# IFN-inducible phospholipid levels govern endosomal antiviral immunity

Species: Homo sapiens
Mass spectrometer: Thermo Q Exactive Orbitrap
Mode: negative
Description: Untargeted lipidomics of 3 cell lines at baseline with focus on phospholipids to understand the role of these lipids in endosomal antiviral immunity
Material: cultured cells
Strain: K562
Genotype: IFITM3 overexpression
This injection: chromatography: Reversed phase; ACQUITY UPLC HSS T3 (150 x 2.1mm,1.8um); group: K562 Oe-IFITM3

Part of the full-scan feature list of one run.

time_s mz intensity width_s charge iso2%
330 293.250 5.2e3 17 - -
330 481.126 4.5e3 12 - -
330 232.062 4.4e3 20 - -
330 265.182 4.3e3 12 - -
330 168.066 4.0e3 10 - -
330 285.245 3.9e3 33 - -
330 398.143 3.7e3 6 - -
331 369.129 2.1e4 18 - -
331 475.177 1.2e4 13 - -
331 451.088 1.1e4 13 - -
331 257.213 8.4e3 34 - -
331 409.148 7.8e3 15 - -
331 623.347 6.1e3 11 - -
331 453.954 5.1e3 18 - -
331 238.949 4.6e3 28 - -
331 295.139 3.7e3 18 - -
331 397.151 1.7e4 18 - -
331 319.229 1.1e4 5 - -
331 474.115 5.8e3 17 - -
331 475.214 5.3e3 12 - -
331 325.313 4.7e3 43 - -
331 236.105 4.4e3 15 - -
331 513.133 4.2e3 4 - -
331 154.098 4.0e3 8 - -
331 473.117 3.9e3 10 - -
331 216.998 3.9e3 5 - -
331 184.098 3.8e3 34 - -
331 206.851 3.8e3 27 - -
332 150.067 2.3e4 12 - -
332 645.329 1.2e4 12 - -
332 311.146 1.2e4 15 - -
332 178.859 8.5e3 21 - -
332 431.129 7.1e3 16 - -
332 681.400 4.9e3 8 - -
332 225.125 4.6e3 21 - -
332 537.147 4.0e3 8 - -
332 291.201 7.5e3 20 - -
332 305.025 6.0e3 23 - -
332 248.141 4.9e3 10 - -
332 191.094 3.7e3 27 - -
